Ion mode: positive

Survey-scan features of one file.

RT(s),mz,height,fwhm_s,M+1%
937,662.619,7.7e1,5,-
937,437.364,6.2e1,8,-
937,391.279,5.4e1,7,-
937,501.391,4.9e1,5,-
937,716.516,4.6e1,2,-
937,747.534,4.5e1,5,-
937,291.242,4.1e1,6,-
937,610.497,3.6e1,4,-
937,712.596,3.5e1,4,-
938,523.483,1.4e2,8,-
938,565.523,1.3e2,7,-
938,470.451,1.1e2,12,-
938,467.415,8.5e1,15,-
938,491.416,8.1e1,30,-
938,465.399,7.9e1,6,-
938,443.330,7.6e1,11,-
938,357.247,6.7e1,4,-
938,503.405,6.6e1,3,-
938,569.446,5.0e1,8,-
938,554.429,4.8e1,3,-
938,533.351,3.9e1,5,-
938,702.662,3.6e1,5,-
938,561.488,1.1e2,6,-
938,612.521,1.0e2,9,-
938,516.429,9.8e1,36,-
938,587.503,7.8e1,4,-
938,638.637,6.6e1,4,-
938,384.333,6.4e1,5,-
938,670.590,6.3e1,6,-
938,540.417,6.2e1,7,-
938,614.551,5.8e1,3,-
938,499.389,5.7e1,3,-
938,644.456,4.0e1,7,-
939,478.417,1.2e2,3,-
939,579.543,1.0e2,8,-
939,505.429,9.7e1,17,-
939,575.513,9.1e1,8,-
939,619.576,6.6e1,6,-
939,422.354,6.2e1,4,-
939,486.382,5.9e1,9,-
939,619.412,5.7e1,7,-
939,497.462,1.1e2,8,-
939,459.333,7.8e1,4,-
939,568.449,6.6e1,6,-
939,419.320,4.5e1,6,-
940,511.483,1.2e2,25,-
940,453.399,7.2e1,4,-
940,616.445,6.4e1,5,-
940,746.541,6.4e1,5,-
940,528.533,5.1e1,4,-
940,427.372,4.7e1,10,-
940,494.793,3.7e1,18,-
940,665.645,3.7e1,8,-
940,521.465,1.4e2,20,-
940,556.450,1.3e2,4,-
940,438.369,9.6e1,5,-
940,491.408,7.0e1,4,-
940,475.390,6.2e1,4,-
940,542.541,5.1e1,4,-
940,790.547,5.0e1,11,-
941,638.612,8.5e1,8,-
941,473.347,6.3e1,6,-
941,439.378,6.2e1,3,-
941,245.875,5.1e1,7,-
941,553.408,3.9e1,4,-
941,525.496,1.3e2,52,-
941,511.480,1.2e2,32,-
941,642.531,1.1e2,3,-
941,410.339,1.1e2,8,-
941,445.306,1.1e2,7,-
941,612.503,1.0e2,6,-
941,435.353,6.9e1,10,-
941,469.426,6.5e1,5,-
941,145.957,6.4e1,11,-
941,485.471,6.3e1,12,-
941,569.558,5.4e1,6,-
941,446.338,5.0e1,6,-
941,556.560,5.0e1,12,-
941,486.476,4.8e1,8,-
941,668.251,4.2e1,5,-
941,653.634,3.5e1,9,-
941,706.684,3.4e1,7,-
942,669.267,1.3e2,7,-
942,626.523,7.4e1,8,-
942,686.502,4.7e1,3,-
942,286.901,4.3e1,10,-
942,526.413,1.2e2,6,-
942,577.527,1.2e2,15,-
942,571.461,9.0e1,3,-
942,486.392,5.8e1,4,-
942,514.416,5.8e1,6,-
942,707.458,4.7e1,3,-
943,492.438,1.3e2,4,-
943,484.471,1.3e2,25,-
943,561.501,1.2e2,5,-
943,587.494,9.4e1,4,-
943,491.417,8.2e1,4,-
943,462.387,7.5e1,20,-
943,448.365,6.4e1,16,-
943,700.522,5.3e1,7,-
